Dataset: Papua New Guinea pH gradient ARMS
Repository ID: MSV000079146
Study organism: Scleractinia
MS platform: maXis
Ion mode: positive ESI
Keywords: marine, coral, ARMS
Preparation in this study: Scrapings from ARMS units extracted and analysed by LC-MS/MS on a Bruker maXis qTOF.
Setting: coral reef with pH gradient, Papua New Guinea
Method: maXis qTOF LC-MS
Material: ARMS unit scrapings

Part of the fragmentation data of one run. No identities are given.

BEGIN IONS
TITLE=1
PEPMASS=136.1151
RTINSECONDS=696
93.1011 5
105.0933 11
106.1005 17
115.0925 6
118.1048 5
120.1205 42
121.1283 100
122.1331 23
124.1191 7
134.1393 10
END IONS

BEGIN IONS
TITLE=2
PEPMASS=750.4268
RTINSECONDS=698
107.9837 9
158.9928 13
226.9837 14
249.1771 8
352.9520 8
709.4982 100
710.4999 57
711.4963 91
712.4975 22
713.5100 17
END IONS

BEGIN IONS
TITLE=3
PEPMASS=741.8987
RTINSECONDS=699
129.9848 23
158.9584 32
226.9475 41
265.9577 100
266.9615 26
333.9507 34
336.9198 70
337.1789 22
362.9164 27
401.9299 47
END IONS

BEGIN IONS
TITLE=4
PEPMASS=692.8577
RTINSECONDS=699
158.9606 41
200.9525 19
226.9456 100
265.9657 17
266.9631 17
294.9378 26
336.9150 35
430.9017 18
472.9217 17
623.2597 21
END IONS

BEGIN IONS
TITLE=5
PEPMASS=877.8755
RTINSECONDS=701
158.9641 37
226.9473 100
265.9623 42
404.9116 34
430.9100 68
469.9235 70
537.8949 48
540.8717 29
605.8854 29
875.6611 33
END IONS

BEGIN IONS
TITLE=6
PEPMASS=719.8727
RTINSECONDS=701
129.9893 21
200.9520 17
226.9468 100
242.9206 17
243.9307 17
276.9235 18
310.9202 19
336.9172 19
362.9196 38
490.8766 29
END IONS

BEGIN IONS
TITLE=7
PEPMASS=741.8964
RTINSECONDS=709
200.9902 59
226.9923 68
266.0064 100
336.9886 29
362.9987 41
402.0122 30
404.9902 45
430.9941 41
470.0147 36
502.9612 26
END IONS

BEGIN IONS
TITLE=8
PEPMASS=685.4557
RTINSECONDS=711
158.9903 37
226.9883 100
227.0172 45
266.0069 57
273.2316 41
281.1780 37
295.0010 38
336.9858 36
362.9903 57
683.7104 39
END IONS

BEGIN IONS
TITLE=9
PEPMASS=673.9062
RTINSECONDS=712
130.0091 38
158.9893 32
200.9864 32
201.0141 19
226.9878 100
243.9787 37
266.0057 88
334.0112 19
336.9826 72
404.9872 25
END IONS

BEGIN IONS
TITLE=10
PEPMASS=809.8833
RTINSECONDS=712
150.1531 100
226.9897 67
266.0093 23
294.9885 18
336.9903 25
402.0037 53
404.9849 26
430.9794 16
472.9975 20
540.9792 18
END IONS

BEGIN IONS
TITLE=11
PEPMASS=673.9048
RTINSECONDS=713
66.0872 26
130.0334 19
159.0185 42
201.0193 50
227.0270 100
266.0497 76
267.0525 22
337.0447 68
366.0684 18
405.0436 30
END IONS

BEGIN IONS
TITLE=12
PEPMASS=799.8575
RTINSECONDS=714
136.1563 100
137.1622 32
159.0161 13
227.0286 17
266.0495 11
363.0439 17
381.4180 11
665.7532 11
796.9319 12
797.9160 12
END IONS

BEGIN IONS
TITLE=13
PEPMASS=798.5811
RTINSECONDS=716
136.1575 100
137.1587 21
159.0147 6
227.0299 16
228.0275 5
363.0515 7
364.0395 4
431.0664 9
437.3332 5
732.9375 6
END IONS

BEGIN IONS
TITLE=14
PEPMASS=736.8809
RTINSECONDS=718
159.0182 24
227.0266 100
295.0393 24
363.0495 80
431.0572 39
432.0547 28
499.0707 29
567.0797 22
635.0884 24
703.1063 49
END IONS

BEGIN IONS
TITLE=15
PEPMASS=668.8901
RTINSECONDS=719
159.0178 31
227.0278 100
228.0391 19
266.0511 17
295.0380 17
363.0478 47
431.0637 62
432.0876 17
499.0733 18
635.0936 21
END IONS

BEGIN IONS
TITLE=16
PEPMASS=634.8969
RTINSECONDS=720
159.0173 16
227.0287 100
228.0330 8
295.0411 7
363.0508 11
431.0679 7
END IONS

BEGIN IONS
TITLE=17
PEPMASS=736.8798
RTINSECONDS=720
227.0287 100
235.1747 15
243.0201 15
363.0474 87
431.0595 59
499.0708 29
567.0840 24
635.0837 32
703.0900 20
703.1187 34
END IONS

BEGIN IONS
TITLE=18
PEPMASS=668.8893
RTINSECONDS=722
159.0184 19
227.0267 100
295.0324 27
363.0490 66
431.0581 57
499.0689 42
567.0751 26
635.0967 17
636.0947 15
666.7714 23
END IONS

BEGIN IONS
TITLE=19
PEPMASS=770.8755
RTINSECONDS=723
159.0180 8
227.0273 100
228.0318 6
229.0331 6
295.0409 21
363.0498 53
364.0528 5
431.0589 43
499.0753 5
567.0798 8
END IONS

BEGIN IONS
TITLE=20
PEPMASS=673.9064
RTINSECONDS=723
130.0331 23
159.0189 17
201.0171 28
221.2292 15
227.0289 100
266.0536 61
337.0458 55
337.1850 19
401.4631 14
655.3696 14
END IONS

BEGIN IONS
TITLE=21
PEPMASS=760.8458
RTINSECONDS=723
159.0165 33
216.9959 19
227.0286 100
295.0371 34
353.0170 21
363.0519 21
421.0301 41
422.0368 22
431.0560 20
693.8173 22
END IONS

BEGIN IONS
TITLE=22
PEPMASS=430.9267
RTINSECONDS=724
91.0073 13
144.9897 5
159.0175 100
160.0206 8
163.0118 6
227.0267 48
228.0254 5
230.1083 5
294.1454 5
429.4096 6
END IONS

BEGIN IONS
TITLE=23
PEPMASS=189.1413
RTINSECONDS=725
103.0892 20
106.9443 16
134.1410 100
135.1419 16
143.1382 16
146.1449 19
148.1665 21
149.1687 85
160.1703 17
174.1624 14
END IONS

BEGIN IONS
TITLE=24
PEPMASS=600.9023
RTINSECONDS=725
159.0182 28
201.0127 11
227.0286 100
295.0263 8
337.0429 9
363.0464 32
399.2214 9
431.0619 35
499.0721 12
567.0851 10
END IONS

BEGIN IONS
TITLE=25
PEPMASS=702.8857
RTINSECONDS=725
159.0152 13
227.0280 100
228.0310 5
295.0371 11
363.0512 29
431.0611 16
END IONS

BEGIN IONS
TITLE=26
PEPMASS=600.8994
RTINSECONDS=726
159.0152 22
201.0324 8
227.0280 100
244.0321 11
295.0433 14
328.0156 9
363.0469 39
364.0615 11
431.0597 37
508.0945 8
END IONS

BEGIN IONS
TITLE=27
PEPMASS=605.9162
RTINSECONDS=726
107.9987 12
130.0308 20
155.0549 12
159.0171 29
198.0368 33
201.0184 100
227.0290 68
266.0504 51
367.0300 12
603.6055 15
END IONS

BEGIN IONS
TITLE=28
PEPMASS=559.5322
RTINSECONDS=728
91.0059 42
123.0781 48
133.0092 45
216.9954 60
217.9924 49
218.9898 68
227.0250 100
266.0491 41
295.0355 80
557.5829 48
END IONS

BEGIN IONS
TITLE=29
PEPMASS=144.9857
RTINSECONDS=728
103.9907 56
105.9922 36
119.9538 13
122.0058 100
124.0033 44
131.1017 18
132.0069 43
132.1121 24
134.0023 12
END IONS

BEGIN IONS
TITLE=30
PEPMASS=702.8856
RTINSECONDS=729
159.0171 17
227.0268 100
228.0284 6
295.0370 11
363.0464 37
431.0608 26
499.0665 5
END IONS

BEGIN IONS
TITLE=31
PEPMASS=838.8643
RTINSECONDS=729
159.0149 7
227.0266 61
229.0325 6
295.0402 11
363.0481 92
364.0520 7
431.0592 100
499.0708 29
567.0793 11
771.1170 7
END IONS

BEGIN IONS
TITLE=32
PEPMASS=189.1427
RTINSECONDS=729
121.1317 16
134.1403 100
136.1567 13
149.1672 63
150.1759 24
159.1525 14
160.1595 16
172.1319 14
173.1650 12
174.1880 16
END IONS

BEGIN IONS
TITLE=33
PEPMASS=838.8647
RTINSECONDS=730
159.0190 10
227.0290 58
295.0361 16
363.0500 69
431.0594 100
432.0667 11
433.0762 7
499.0712 36
567.0815 11
771.1162 9
END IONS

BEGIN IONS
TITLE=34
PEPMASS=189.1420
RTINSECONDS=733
118.1122 18
120.1217 18
134.1401 100
135.1436 13
137.9931 5
149.1690 34
150.1703 19
173.1642 18
175.1903 14
END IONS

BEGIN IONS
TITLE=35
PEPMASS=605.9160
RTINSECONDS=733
130.0293 22
159.0164 35
159.0372 18
201.0190 100
222.0464 17
227.0259 33
228.0234 17
266.0511 58
325.3591 19
334.0611 20
END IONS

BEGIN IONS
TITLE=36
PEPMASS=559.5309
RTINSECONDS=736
159.0181 58
176.0115 29
216.9926 61
218.9970 74
227.0252 100
242.9980 24
368.0263 25
435.0386 32
557.5345 24
557.6191 25
END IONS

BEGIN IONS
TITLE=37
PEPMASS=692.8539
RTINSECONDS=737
159.0185 34
215.1024 18
218.0170 18
227.0276 100
337.0450 23
355.0241 21
363.0454 19
368.0338 19
423.0316 18
545.3252 17
END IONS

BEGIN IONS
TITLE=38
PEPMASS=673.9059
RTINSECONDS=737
130.0308 27
201.0200 61
217.0013 20
227.0309 94
266.0558 100
267.0559 38
295.0402 17
337.0427 36
363.0486 21
405.0531 23
END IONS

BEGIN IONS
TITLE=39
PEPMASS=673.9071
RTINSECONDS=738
201.0201 87
227.0276 100
230.0436 18
243.0003 18
266.0569 47
266.1240 18
337.0420 22
363.0526 26
467.3740 18
506.0461 17
END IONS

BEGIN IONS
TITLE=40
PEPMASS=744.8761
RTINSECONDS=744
227.0307 100
266.0568 32
295.0364 33
337.0412 26
363.0455 31
405.0536 62
431.0584 70
470.0850 30
473.0703 48
541.0769 34
END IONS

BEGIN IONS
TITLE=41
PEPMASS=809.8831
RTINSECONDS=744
135.1485 29
150.1779 100
159.0159 35
227.0269 89
266.0487 44
295.0330 27
402.0750 46
405.0577 44
470.0888 33
473.0650 27
END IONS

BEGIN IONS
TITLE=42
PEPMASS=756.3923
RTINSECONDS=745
159.0159 27
227.0268 100
244.0193 21
266.0517 21
295.0401 49
363.0574 23
402.0713 22
405.0475 18
431.0634 26
470.5199 17
END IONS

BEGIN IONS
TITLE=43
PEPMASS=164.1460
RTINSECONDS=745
93.1051 8
105.0935 9
120.1212 20
121.1277 14
131.1408 8
134.1416 43
135.1488 100
136.1553 13
148.1628 29
149.1703 11
END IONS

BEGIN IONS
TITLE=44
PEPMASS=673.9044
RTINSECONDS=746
130.0303 17
159.0178 20
201.0212 45
227.0272 100
243.0081 14
265.0123 10
266.0526 38
337.0418 14
354.0136 12
363.0587 12
END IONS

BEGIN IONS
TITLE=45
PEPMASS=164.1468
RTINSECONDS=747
107.0946 10
117.1133 10
120.1214 35
133.1339 10
134.1409 100
135.1500 82
136.1519 13
147.1521 11
148.1615 32
149.1676 40
END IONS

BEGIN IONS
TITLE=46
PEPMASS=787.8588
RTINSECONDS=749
159.0184 75
165.1435 26
227.0265 100
266.0519 28
295.0441 30
363.0488 37
379.0252 30
431.0588 47
515.0603 23
542.0862 24
END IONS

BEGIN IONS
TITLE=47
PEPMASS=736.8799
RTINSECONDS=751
159.0175 20
227.0296 100
228.0328 29
295.0381 15
363.0502 33
431.0638 37
499.0687 17
567.0837 30
635.0920 32
705.1390 13
END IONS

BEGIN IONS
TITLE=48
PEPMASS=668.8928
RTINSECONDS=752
159.0133 31
227.0274 100
228.0293 25
266.0412 12
295.0400 17
363.0475 54
431.0617 61
499.0730 36
567.0878 44
635.0865 14
END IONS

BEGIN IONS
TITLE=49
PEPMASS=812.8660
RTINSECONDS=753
150.1774 100
227.0284 49
363.0488 28
402.0735 21
431.0625 19
470.0868 29
471.0874 28
473.0697 24
538.0934 19
606.1114 16
END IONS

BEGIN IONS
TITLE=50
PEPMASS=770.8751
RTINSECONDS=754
159.0163 11
227.0273 100
295.0383 20
363.0489 67
364.0587 6
431.0607 66
432.0677 7
499.0680 9
567.0826 8
635.0922 7
END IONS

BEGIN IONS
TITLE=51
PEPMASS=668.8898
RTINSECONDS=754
159.0153 38
227.0264 100
228.0274 16
363.0490 60
431.0609 54
432.0659 13
499.0800 20
500.0732 9
567.0949 23
635.0967 10
END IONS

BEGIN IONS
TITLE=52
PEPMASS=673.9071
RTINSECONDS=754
159.0174 58
198.0409 24
200.1333 24
201.0182 63
227.0274 79
266.0536 77
336.3602 36
337.0398 100
363.0502 44
431.0565 26
END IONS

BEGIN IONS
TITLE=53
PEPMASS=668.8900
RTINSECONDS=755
159.0190 24
227.0272 100
228.0317 23
295.0396 18
363.0481 58
431.0610 43
432.0717 17
499.0807 41
567.0837 54
635.0959 17
END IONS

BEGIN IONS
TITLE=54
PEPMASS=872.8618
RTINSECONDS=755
121.1014 25
159.0173 28
227.0262 100
363.0544 50
431.0748 66
433.3240 19
703.0944 39
771.1381 20
869.9564 20
871.0081 25
END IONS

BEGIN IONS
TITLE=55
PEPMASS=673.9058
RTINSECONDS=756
159.0165 17
201.0194 73
227.0268 100
266.0491 56
267.0511 23
301.2366 19
337.0392 65
361.2976 18
363.0571 37
405.0542 32
END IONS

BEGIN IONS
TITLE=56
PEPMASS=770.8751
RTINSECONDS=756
159.0167 15
227.0258 100
228.0271 5
295.0379 20
363.0481 48
364.0529 11
431.0608 46
432.0673 5
499.0667 12
END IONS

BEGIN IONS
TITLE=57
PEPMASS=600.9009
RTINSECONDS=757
159.0161 26
227.0272 100
228.0303 8
243.0030 10
295.0347 9
363.0487 53
431.0581 50
499.0803 22
519.0087 9
567.0851 9
END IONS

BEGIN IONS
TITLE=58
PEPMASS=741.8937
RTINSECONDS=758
222.0440 15
227.0265 100
266.0504 43
295.0379 28
334.0668 17
337.0440 23
363.0562 22
402.0710 29
405.0528 26
470.1025 14
END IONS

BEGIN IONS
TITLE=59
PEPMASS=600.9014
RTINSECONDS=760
159.0166 26
227.0288 100
228.0242 7
295.0374 13
327.0331 7
363.0535 43
431.0652 38
499.0774 9
567.0823 14
599.1081 7
END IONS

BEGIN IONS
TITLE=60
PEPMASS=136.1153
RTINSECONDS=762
106.1004 38
107.1054 8
108.1205 9
119.1106 9
120.1204 61
121.1295 100
122.1325 16
131.1178 7
132.1203 8
134.1398 54
END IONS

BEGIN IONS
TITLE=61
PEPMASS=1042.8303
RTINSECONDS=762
227.0249 88
363.0496 51
431.0608 89
432.0607 22
499.0742 57
567.0786 70
635.0886 77
703.1041 100
771.1144 59
839.1176 35
END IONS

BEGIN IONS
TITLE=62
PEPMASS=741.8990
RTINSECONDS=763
130.0317 20
136.1569 17
227.0258 100
266.0511 44
267.0544 28
337.0377 39
363.0534 32
405.0509 26
431.0567 37
473.0771 16
END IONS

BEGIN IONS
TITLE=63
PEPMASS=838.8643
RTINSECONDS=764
227.0292 85
295.0376 38
363.0516 64
431.0626 100
432.0693 11
499.0748 33
567.0818 19
635.0887 9
703.1293 7
771.1144 7
END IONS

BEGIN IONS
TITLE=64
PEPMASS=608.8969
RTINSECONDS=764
201.0198 66
227.0277 100
243.0151 26
266.0536 38
269.0430 19
337.0424 87
363.0511 21
402.0690 22
405.0540 50
431.0656 31
END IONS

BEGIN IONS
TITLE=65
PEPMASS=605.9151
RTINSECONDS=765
130.0321 32
132.0411 19
201.0203 100
227.0291 55
266.0538 81
295.0371 16
301.3178 18
337.0403 23
338.0607 19
566.6426 21
END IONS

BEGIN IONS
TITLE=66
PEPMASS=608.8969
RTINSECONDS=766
130.0358 16
159.0162 25
201.0196 32
227.0289 54
266.0490 23
337.0435 100
338.0467 15
405.0523 43
431.0637 24
470.1118 18
END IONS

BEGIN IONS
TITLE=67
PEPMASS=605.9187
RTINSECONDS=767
130.0305 22
176.1227 16
198.0443 22
199.0537 16
201.0211 100
227.0290 25
237.1937 16
266.0529 30
363.0461 17
370.3408 15
END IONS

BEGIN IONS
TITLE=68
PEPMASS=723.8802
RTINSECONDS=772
227.0246 100
267.0478 16
363.0451 30
431.0657 32
470.0896 16
473.0665 22
567.2150 21
589.3429 19
677.0865 18
685.6749 56
END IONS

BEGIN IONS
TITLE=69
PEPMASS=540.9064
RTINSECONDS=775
130.0338 9
159.0178 25
199.0618 10
201.0216 100
227.0282 42
232.9999 10
266.0508 14
271.0545 10
521.5538 9
538.7753 9
END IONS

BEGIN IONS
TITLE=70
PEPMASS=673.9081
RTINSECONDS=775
159.0164 20
201.0181 88
216.9937 17
227.0266 100
266.0533 71
267.0525 27
337.0436 34
379.0636 17
431.0569 19
447.0309 18
END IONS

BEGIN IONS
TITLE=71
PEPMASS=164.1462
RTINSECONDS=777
107.1090 8
120.1228 33
121.1300 12
134.1419 68
135.1494 100
135.1726 10
136.1517 17
147.1549 10
148.1605 18
149.1669 18
END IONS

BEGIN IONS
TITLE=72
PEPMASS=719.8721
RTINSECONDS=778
159.0168 9
174.9975 10
227.0276 100
243.0055 39
244.0253 10
311.0306 12
337.0348 11
431.0643 18
541.0960 11
567.0926 9
END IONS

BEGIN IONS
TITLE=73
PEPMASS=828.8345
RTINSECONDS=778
159.0135 24
227.0260 100
327.2087 22
353.0205 40
363.0466 49
421.0211 33
431.0570 46
470.0893 27
473.0589 24
771.1163 24
END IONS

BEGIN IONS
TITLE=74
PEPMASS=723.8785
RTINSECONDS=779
227.0282 100
334.0571 16
363.0536 22
431.0705 28
449.0408 15
470.0749 16
473.0791 21
609.0616 14
685.6856 18
686.6879 17
END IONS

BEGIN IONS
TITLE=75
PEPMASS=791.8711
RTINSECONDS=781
159.0168 37
227.0318 100
244.9974 16
266.0832 19
337.0312 18
363.0496 32
364.0542 32
431.0626 25
542.0814 17
567.0937 26
END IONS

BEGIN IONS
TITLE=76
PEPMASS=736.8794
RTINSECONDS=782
159.0188 26
227.0278 100
295.0327 20
363.0507 61
431.0600 47
499.0731 28
567.0836 20
635.0884 22
637.1017 17
703.1072 20
END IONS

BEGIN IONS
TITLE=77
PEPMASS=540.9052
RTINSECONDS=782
108.9897 11
130.0324 17
131.0316 11
159.0193 20
174.9986 12
201.0182 100
227.0288 40
266.0507 19
279.2128 12
417.0632 13
END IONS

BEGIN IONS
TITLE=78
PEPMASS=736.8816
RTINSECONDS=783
159.0147 31
227.0257 100
295.0369 20
363.0506 48
431.0593 34
499.0790 19
567.0801 23
635.0975 17
703.1071 13
704.1024 7
END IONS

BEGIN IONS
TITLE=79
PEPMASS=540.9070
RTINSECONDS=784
130.0304 15
159.0158 45
198.0439 18
201.0179 100
227.0251 27
235.1852 21
263.1770 16
266.0496 26
271.0661 17
337.0434 16
END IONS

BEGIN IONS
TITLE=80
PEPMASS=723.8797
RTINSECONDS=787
159.0156 41
201.0197 32
227.0280 100
266.0482 25
363.0503 38
431.0608 34
449.0414 20
473.0721 22
541.0805 19
609.0828 19
END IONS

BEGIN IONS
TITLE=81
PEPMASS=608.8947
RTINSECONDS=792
158.9635 17
174.9435 6
200.9523 100
200.9907 7
226.9533 41
242.9255 7
310.9272 7
336.9250 25
362.9212 12
430.9129 8
END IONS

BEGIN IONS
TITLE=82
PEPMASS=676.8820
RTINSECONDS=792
158.9642 14
200.9530 100
226.9503 53
242.9260 17
336.9274 54
362.9308 36
378.9109 13
404.9238 13
430.9158 13
582.8665 14
END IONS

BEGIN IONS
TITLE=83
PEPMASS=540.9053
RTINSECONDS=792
132.9632 9
158.9634 23
200.9525 100
202.9536 9
226.9511 43
242.9241 19
294.9368 11
310.9244 9
336.9157 9
446.9192 8
END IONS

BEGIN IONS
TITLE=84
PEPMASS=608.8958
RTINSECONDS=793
158.9640 5
174.9387 8
200.9518 100
226.9514 29
242.9257 20
268.9410 5
336.9270 27
378.9060 5
431.9167 4
586.6546 5
END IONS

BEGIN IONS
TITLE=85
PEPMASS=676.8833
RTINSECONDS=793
158.9631 17
200.9518 32
226.9523 45
244.9237 18
336.9281 83
404.9126 100
405.9140 13
430.9089 23
472.9018 44
540.8983 18
END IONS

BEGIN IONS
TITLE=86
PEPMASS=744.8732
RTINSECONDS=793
158.9601 20
200.9511 55
226.9510 49
336.9279 100
362.9236 35
378.8994 19
404.9174 50
472.9017 32
498.8918 16
514.8765 16
END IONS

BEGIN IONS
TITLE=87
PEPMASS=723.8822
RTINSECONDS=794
158.9639 39
226.9507 100
330.8631 17
362.9340 32
408.9152 16
430.9149 42
430.9691 15
450.9445 15
521.8363 15
540.9071 17
END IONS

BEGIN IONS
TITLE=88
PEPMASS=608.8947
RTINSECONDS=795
158.9853 17
200.9723 92
226.9764 36
236.9528 14
288.9534 38
336.9666 100
404.9578 19
430.9663 23
472.9593 14
492.9133 14
END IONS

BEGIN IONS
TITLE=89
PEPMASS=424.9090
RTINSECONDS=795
90.9867 14
158.9796 14
179.0823 11
200.9730 12
220.9583 100
221.9627 14
226.9759 12
288.9521 29
290.9439 12
423.2965 13
END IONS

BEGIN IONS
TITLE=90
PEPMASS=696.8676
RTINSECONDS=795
158.9798 22
220.9589 17
226.9751 30
242.9507 7
288.9548 100
356.9517 15
362.9742 12
424.9480 8
486.9071 7
622.9148 7
END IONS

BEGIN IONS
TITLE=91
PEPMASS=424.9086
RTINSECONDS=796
90.9958 12
158.9433 12
214.9373 12
220.9597 100
221.9608 20
238.9760 10
250.9656 13
288.1816 13
288.9560 16
372.2909 10
END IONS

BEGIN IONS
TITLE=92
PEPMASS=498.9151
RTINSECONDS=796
65.9969 19
90.9877 29
158.9823 100
187.0456 13
220.9636 33
226.9761 87
300.9326 14
342.9354 15
392.8595 13
467.8951 13
END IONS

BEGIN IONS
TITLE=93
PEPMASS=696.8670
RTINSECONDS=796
158.9807 21
226.9785 20
272.9820 9
288.9554 100
289.9565 13
356.9508 17
418.9258 9
422.9669 8
424.9483 22
434.9417 10
END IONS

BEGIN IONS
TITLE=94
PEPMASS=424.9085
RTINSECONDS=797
109.0672 15
186.9175 16
206.9330 18
214.9150 48
220.9340 100
250.9373 17
255.8890 16
263.1540 15
283.9068 22
318.2748 17
END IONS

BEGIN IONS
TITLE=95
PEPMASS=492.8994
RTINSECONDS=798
66.9903 9
158.9614 10
220.9340 100
224.9324 13
263.9229 9
288.9187 23
289.9052 10
300.9248 9
380.9020 10
462.8514 9
END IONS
